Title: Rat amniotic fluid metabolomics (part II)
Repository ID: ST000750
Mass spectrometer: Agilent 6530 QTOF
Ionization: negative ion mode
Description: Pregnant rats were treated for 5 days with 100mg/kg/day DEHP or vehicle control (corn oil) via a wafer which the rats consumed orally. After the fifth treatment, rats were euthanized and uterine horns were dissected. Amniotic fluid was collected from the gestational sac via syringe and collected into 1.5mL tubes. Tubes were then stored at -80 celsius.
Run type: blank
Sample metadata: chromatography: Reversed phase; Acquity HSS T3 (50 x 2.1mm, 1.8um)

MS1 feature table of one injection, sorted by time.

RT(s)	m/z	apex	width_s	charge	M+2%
1448	507.368	1.7e3	17	1	-
1448	886.533	1.6e3	10	1	-
1449	606.511	2.0e3	5	1	-
1449	957.523	2.4e3	6	1	18
1449	148.933	1.9e3	7	-	-
1449	592.306	1.9e3	4	1	-
1449	582.279	1.7e3	5	1	42
1450	765.551	3.8e3	4	-	-
1450	841.569	9.3e3	4	1	16
1450	903.541	3.3e3	4	1	23
1450	611.526	2.6e3	13	-	-
1450	971.526	1.7e3	4	1	-
1450	859.530	1.5e3	4	1	-
1451	433.331	2.8e3	4	1	-
1451	595.290	2.7e3	13	-	-
1451	513.273	2.3e3	4	-	-
1451	909.556	2.0e3	4	1	-
1451	494.272	1.9e3	4	1	-
1451	831.542	1.9e3	4	1	-
1451	293.179	1.6e3	18	-	-
1451	538.297	3.2e3	3	1	-
1451	136.896	1.6e3	5	-	-
1452	144.923	9.9e3	15	-	-
1452	116.929	5.6e3	17	1	-
1452	255.232	4.3e3	16	-	-
1452	163.898	1.8e3	7	-	-
1452	557.458	7.8e3	8	-	-
1452	379.268	3.4e3	16	-	-
1452	283.264	3.3e3	15	-	-
1452	838.560	2.9e3	5	1	-
1452	912.512	2.8e3	7	1	26
1452	688.492	2.7e3	5	1	-
1452	681.529	2.5e3	6	1	-
1452	231.931	2.5e3	12	-	-
1452	974.492	2.0e3	4	1	30
1452	834.514	2.0e3	3	1	51
1452	428.187	1.7e3	6	-	-
1452	119.908	1.6e3	5	-	-
1452	684.411	1.5e3	5	1	-
1452	248.965	1.5e3	15	-	-
1453	844.533	1.0e4	4	1	-
1453	766.520	8.1e3	4	1	42
1453	173.958	4.7e3	11	-	-
1453	379.356	2.8e3	6	1	-
1453	218.953	2.7e3	15	-	-
1453	115.956	2.3e3	11	-	-
1453	907.514	2.1e3	3	1	-
1453	817.558	3.6e3	3	-	-
1453	391.288	2.8e3	15	-	-
1453	145.927	2.0e3	15	-	-
1454	814.560	3.9e3	7	-	-
1454	581.447	4.1e3	4	-	-
1454	732.500	2.7e3	4	1	19
1455	830.497	4.6e3	4	1	-
1455	708.496	3.2e3	9	1	18
1455	920.556	2.2e3	5	-	-
1455	910.457	1.8e3	5	1	-
1456	770.513	6.4e3	5	1	15
1456	936.506	2.1e3	5	1	32
1456	980.517	4.1e3	5	1	21
1456	808.550	1.7e3	5	1	-
1457	761.581	1.1e4	3	-	-
1457	799.598	2.1e3	4	-	-
1457	511.415	1.5e3	4	1	-
1458	894.548	9.1e3	3	1	17
1458	956.520	2.8e3	3	-	-
1458	708.502	3.3e3	9	-	-
1458	912.506	2.2e3	3	1	-
1458	806.502	2.0e3	3	1	-
1459	696.497	3.2e3	6	1	-
1459	637.541	1.7e3	13	-	-
1459	561.489	2.8e3	22	1	-
1459	886.445	1.8e3	3	1	-
1461	367.357	1.5e3	4	-	-
1464	572.482	3.0e3	5	1	47
1465	876.575	5.1e3	5	1	-
1465	663.409	2.0e3	6	1	41
1465	888.507	2.0e3	8	1	30
1466	870.548	9.0e3	5	1	15
1466	932.518	2.3e3	5	1	-
1466	353.342	1.5e3	4	-	-
1467	129.936	7.4e3	9	-	-
1467	776.533	2.6e3	3	1	-
1467	842.547	8.5e3	3	1	50
1467	920.563	7.5e3	4	1	20
1467	734.513	3.9e3	6	1	-
1467	832.515	2.6e3	3	1	-
1467	864.575	2.1e3	4	1	27
1467	938.524	2.0e3	5	1	-
1468	173.928	9.0e3	9	-	-
1468	842.549	8.3e3	5	1	52
1468	217.952	8.1e3	8	1	-
1468	788.975	4.0e3	11	-	-
1468	982.534	2.2e3	5	1	-
1468	159.947	2.2e3	8	-	-
1468	737.540	1.8e3	4	-	-
1468	231.931	1.7e3	6	-	-
1468	115.956	1.6e3	9	-	-
1469	790.558	8.0e3	4	1	-
1470	242.943	1.9e3	8	-	-
1470	834.564	3.3e3	6	1	-
1471	596.293	2.4e3	6	1	33
1471	558.301	2.0e3	4	-	-
1471	990.696	2.0e3	3	1	31
1471	545.297	1.7e3	3	1	-
1471	994.651	1.5e3	3	1	45
1471	164.927	1.6e3	7	-	-
1472	896.563	1.1e4	11	1	18
1472	606.322	5.5e3	5	1	12
1472	958.535	3.9e3	6	1	-
1472	379.269	4.3e3	16	1	-
1472	914.522	3.0e3	11	1	-
1472	429.373	1.9e3	6	1	-
1472	950.621	1.8e3	2	-	-
1472	961.659	1.5e3	3	-	-
1473	519.405	8.8e3	3	1	-
1473	687.544	8.0e3	4	1	10
1473	840.577	7.4e3	4	-	-
1473	808.513	6.4e3	4	1	-
1473	894.447	6.2e3	3	1	-
1473	598.497	6.0e3	4	1	41
1473	750.529	5.0e3	5	-	-
1473	516.280	4.3e3	7	1	-
1473	557.449	4.0e3	3	1	-
1473	562.297	3.5e3	7	1	-
1473	98.939	3.3e3	9	-	-
1473	864.576	2.8e3	4	1	28
1473	672.499	2.3e3	4	1	-
1473	101.024	2.2e3	9	-	-
1473	660.500	1.9e3	5	-	-
1473	509.377	1.7e3	4	-	-
1473	479.285	1.7e3	10	-	-
1473	529.282	1.7e3	6	-	-
1473	778.547	9.9e3	3	1	-
1473	714.510	6.1e3	5	1	-
1473	619.290	5.9e3	4	1	-
1473	885.551	5.9e3	5	1	26
1473	663.412	5.5e3	4	1	42
1473	102.934	4.7e3	6	-	-
1473	762.515	4.5e3	4	-	-
1473	542.290	4.1e3	8	-	-
1473	323.220	4.0e3	5	1	-
1473	461.362	3.9e3	4	1	-
1473	531.274	3.5e3	6	1	-
1473	788.534	3.4e3	4	-	-
1473	311.169	3.4e3	9	1	-
1473	110.976	3.3e3	5	-	-
1473	888.461	3.2e3	2	1	54
1473	607.457	3.0e3	3	-	-
1473	789.546	2.9e3	5	-	-
1473	351.251	2.6e3	5	-	-
1473	543.295	2.5e3	6	-	-
1473	659.388	2.5e3	4	1	-
1473	660.495	2.4e3	6	-	-
1473	710.515	2.3e3	5	1	30
1473	507.365	2.0e3	5	-	-
1473	691.534	1.8e3	9	-	-
1473	377.271	1.6e3	5	-	-
1473	761.538	1.6e3	5	-	-
1473	179.056	1.6e3	6	-	-
1474	255.233	9.5e3	4	1	-
1474	393.374	9.2e3	3	1	-
1474	146.926	8.9e3	4	-	-
1474	192.929	8.0e3	4	-	-
1474	485.273	7.9e3	4	-	-
1474	283.264	7.5e3	4	1	-
1474	657.474	6.1e3	4	-	-
1474	507.274	5.7e3	6	1	10
1474	738.512	5.5e3	5	1	-
1474	486.279	5.0e3	5	1	24
1474	148.930	4.6e3	5	-	-
1474	661.399	4.2e3	4	1	-
1474	386.237	3.9e3	7	-	-
1474	293.178	3.5e3	6	1	-
1474	403.164	3.2e3	4	-	-
1474	190.928	3.1e3	4	-	-
1474	194.924	3.1e3	4	-	-
1474	541.305	3.0e3	4	-	-
1474	595.290	2.7e3	5	-	-
1474	431.194	2.6e3	4	-	-
1474	763.534	2.0e3	2	-	-
1474	504.269	1.8e3	5	-	-
1474	674.514	1.5e3	4	-	-
1474	281.248	1.5e3	5	-	-
1475	760.536	2.7e3	4	-	-
1475	833.528	1.8e3	5	-	-
1475	596.526	4.1e3	4	1	-
1475	530.274	2.5e3	7	-	-
1476	528.274	2.6e3	8	-	-
1476	754.537	5.7e3	5	1	-
1476	574.497	3.1e3	4	1	35
1476	868.447	2.1e3	3	1	-
1476	173.958	2.0e3	2	-	-
1476	822.440	1.9e3	3	-	-
1476	801.546	1.6e3	3	-	-
1477	518.290	3.2e3	11	1	-
1477	221.946	2.7e3	13	-	-
1477	512.283	2.0e3	8	-	-
1477	823.447	1.7e3	3	-	-
1477	504.262	1.5e3	4	-	-
1477	878.588	5.2e3	10	1	-
1477	633.474	3.1e3	7	1	-
1477	134.891	2.8e3	14	-	-
1477	566.284	2.3e3	8	-	-
1477	327.187	2.2e3	11	-	-
1477	552.271	1.8e3	12	-	-
1477	118.925	1.8e3	16	-	-
1477	136.896	1.5e3	7	-	-
1478	136.862	1.8e3	11	-	-
1479	851.624	1.6e3	6	-	-
1480	846.551	5.5e3	5	1	19
1480	134.866	3.4e3	36	-	-
1480	766.518	6.4e3	3	1	-
1480	768.534	4.4e3	5	1	35
1480	132.868	3.0e3	23	-	-
1481	583.459	3.6e3	5	-	-
1481	573.429	2.6e3	5	-	-
1481	159.948	3.5e3	9	-	-
1481	242.944	2.4e3	9	-	-
1481	203.973	2.0e3	7	-	-
1481	510.302	1.9e3	4	1	-
1482	173.926	9.6e3	7	-	-
1482	381.374	7.8e3	4	1	-
1482	596.526	4.6e3	4	1	11
1482	884.561	4.0e3	4	-	-
1482	115.957	2.4e3	9	-	-
1482	946.540	1.9e3	5	1	-
1482	449.360	1.8e3	4	1	-
1482	362.944	1.5e3	6	1	-
1482	217.952	1.1e4	8	1	8
1482	174.956	1.1e4	11	-	-
1482	173.958	4.9e3	2	-	-
1482	806.551	3.2e3	4	1	55
1482	163.898	2.4e3	6	-	-
1482	119.909	1.7e3	7	-	-
1482	984.544	1.6e3	4	1	29
1483	922.574	4.1e3	4	1	21
1483	844.564	3.5e3	6	1	-
1483	231.932	2.2e3	8	-	-
1483	171.945	1.7e3	9	-	-
1484	880.573	4.5e3	4	1	-
1484	164.926	1.9e3	10	-	-
1484	904.572	1.7e3	5	-	-
1484	942.540	1.5e3	4	1	27
1484	815.589	1.5e3	4	-	-
1484	869.600	1.9e3	3	-	-
1485	791.565	3.2e3	5	-	-
1486	862.589	2.9e3	5	-	-
1486	896.462	2.4e3	5	1	-
1486	584.525	2.3e3	4	1	-
1486	780.556	1.6e3	6	-	-
1487	788.581	7.8e3	6	1	-
1488	683.489	9.9e3	5	1	13
1488	700.529	9.8e3	4	1	14
1488	797.549	3.5e3	7	-	-
1488	367.358	7.6e3	4	1	-
1488	633.474	3.6e3	4	1	-
1488	890.524	2.6e3	8	1	31
1488	515.290	1.9e3	4	1	-
1489	435.345	2.4e3	4	1	-
1489	798.548	4.9e3	5	1	-
1489	808.585	1.6e3	6	-	-
1490	872.564	1.1e4	9	1	-
1490	760.530	9.9e3	5	1	-
1490	934.535	3.7e3	5	1	-
1490	824.583	1.9e3	5	1	-
1490	862.573	1.5e3	8	1	-
1491	940.544	1.6e3	7	-	-
1491	649.461	5.2e3	7	1	46
1492	102.935	1.9e3	8	-	-
1492	818.549	1.5e3	6	1	-
1493	858.529	2.8e3	5	1	22
1493	829.586	2.4e3	4	-	-
1493	609.474	9.6e3	6	1	11
1493	868.564	5.7e3	5	1	53
1493	599.446	4.9e3	5	1	45
1493	828.597	4.8e3	4	-	-
1493	906.585	3.1e3	5	1	18
1493	242.942	2.2e3	11	-	-
1494	946.580	6.4e3	5	1	23
1494	164.926	2.2e3	9	-	-
1494	800.578	1.5e3	5	-	-
1495	827.628	6.8e3	6	-	-
1495	842.592	4.4e3	5	1	-
1495	163.898	2.4e3	7	-	-
1495	231.931	2.3e3	9	-	-
1495	203.972	1.6e3	8	-	-
1495	119.910	1.5e3	9	-	-
1496	814.596	6.9e3	4	1	-
1496	159.947	2.9e3	9	-	-
1496	899.581	2.3e3	4	-	-
1496	115.956	2.1e3	9	-	-
1496	102.938	2.1e3	9	-	-
1496	960.551	1.5e3	3	1	34
1496	789.609	2.7e3	5	-	-
1496	727.549	2.2e3	10	1	-
1497	922.578	7.9e3	5	1	19
1497	834.530	4.6e3	5	1	-
1497	984.548	2.3e3	5	1	23
1497	941.541	1.6e3	5	1	-
1498	914.477	1.7e3	5	1	-
1499	762.551	5.0e3	5	-	-
1499	847.566	2.4e3	5	1	-
1499	940.537	2.2e3	5	-	-
1500	770.557	2.1e3	6	-	-
1501	776.558	5.8e3	8	1	-
1501	712.529	8.2e3	4	1	14
1501	810.529	2.2e3	7	1	-
1502	833.601	9.2e3	7	-	-
1502	770.567	1.9e3	5	-	-
1503	890.474	2.2e3	6	-	-
1504	834.599	1.6e3	6	-	-
1504	780.556	1.9e3	5	1	25
1505	763.548	3.0e3	4	-	-
1505	395.390	6.0e3	4	1	-
1505	916.537	3.5e3	8	1	-
1506	800.623	3.7e3	3	1	-
1506	853.644	6.4e3	7	-	-
1506	600.513	2.7e3	5	1	40
1506	888.555	2.1e3	11	-	-
1507	960.549	4.2e3	10	1	22
1507	826.598	1.8e3	2	1	-
1507	148.932	1.5e3	21	-	-
1508	709.505	9.0e3	5	1	15
1508	218.954	2.9e3	44	-	-
1508	147.927	1.5e3	10	-	-
1508	764.579	6.2e3	5	1	-
1508	948.589	4.0e3	5	1	-
1508	870.581	2.7e3	6	1	64
1508	659.490	2.6e3	5	1	17
1509	699.478	4.0e3	5	-	-
1509	815.625	2.9e3	8	-	-
1509	883.615	1.7e3	6	1	-
1509	568.531	1.5e3	3	1	-
1509	129.936	1.1e4	12	-	-
1509	788.580	9.3e3	5	1	19
1509	173.957	6.8e3	10	-	-
1509	966.563	2.8e3	11	1	30
1509	134.865	2.7e3	4	-	-
1509	134.892	2.4e3	4	-	-
1510	838.595	3.6e3	6	1	-
1510	203.972	2.6e3	15	1	-
1510	231.931	2.8e3	40	-	-
1510	805.589	1.6e3	12	-	-
1511	428.187	2.7e3	11	-	-
1511	886.573	2.5e3	6	1	-
1511	816.625	2.0e3	6	-	-
1512	362.945	2.0e3	14	1	-
1512	201.889	2.0e3	8	-	-
1512	119.908	4.1e3	11	-	-
1512	858.615	3.0e3	5	1	-
1512	248.964	1.9e3	117	-	-
1513	625.460	8.3e3	6	1	37
1513	227.201	1.6e3	8	-	-
1513	808.564	1.5e3	7	1	-
1513	862.595	2.5e3	6	1	-
1513	864.609	1.9e3	7	1	-
1513	802.570	1.8e3	13	-	-
1514	842.536	4.8e3	5	1	-
1514	134.893	4.3e3	4	-	-
1514	136.894	2.9e3	9	-	-
1514	904.507	2.0e3	4	1	-
1514	207.924	1.8e3	8	-	-
1514	205.841	1.5e3	4	-	-
1514	255.232	6.6e3	10	1	-
1514	160.841	1.6e3	6	-	-
1514	972.500	1.6e3	3	1	-
1515	381.372	2.4e3	3	-	-
1515	153.868	1.5e3	6	-	-
1515	841.636	5.5e3	6	-	-
1515	575.446	4.1e3	5	1	32
1515	816.614	3.6e3	6	1	-
1516	992.580	2.6e3	11	1	33
1516	828.624	1.7e3	3	-	-
1517	826.641	9.1e3	4	1	-
1517	914.568	2.5e3	8	-	-
1517	585.474	2.8e3	4	1	-
1517	171.944	1.6e3	19	-	-
1518	986.565	4.9e3	9	1	-
1518	942.556	2.8e3	12	1	33
1518	636.556	1.1e4	4	1	10
1518	846.580	1.0e4	8	1	48
1518	702.543	2.7e3	5	1	-
1518	626.526	2.7e3	5	-	-
1519	792.561	7.9e3	4	1	-
1519	840.611	4.7e3	15	-	-
1521	880.607	8.4e3	6	1	22
1521	818.535	1.0e4	6	1	17
1521	838.598	7.9e3	6	1	-
1522	850.473	2.1e3	6	1	22
1522	923.510	1.6e3	4	-	-
1522	800.563	2.1e3	6	1	-
1522	886.532	1.9e3	5	1	-
1523	852.657	8.0e3	5	1	-
1523	793.599	4.7e3	4	-	-
1523	594.547	2.1e3	5	1	-
1524	871.615	6.9e3	5	1	18
1524	173.957	4.8e3	12	-	-
1524	842.628	4.4e3	5	1	-
1524	933.588	3.1e3	5	1	-
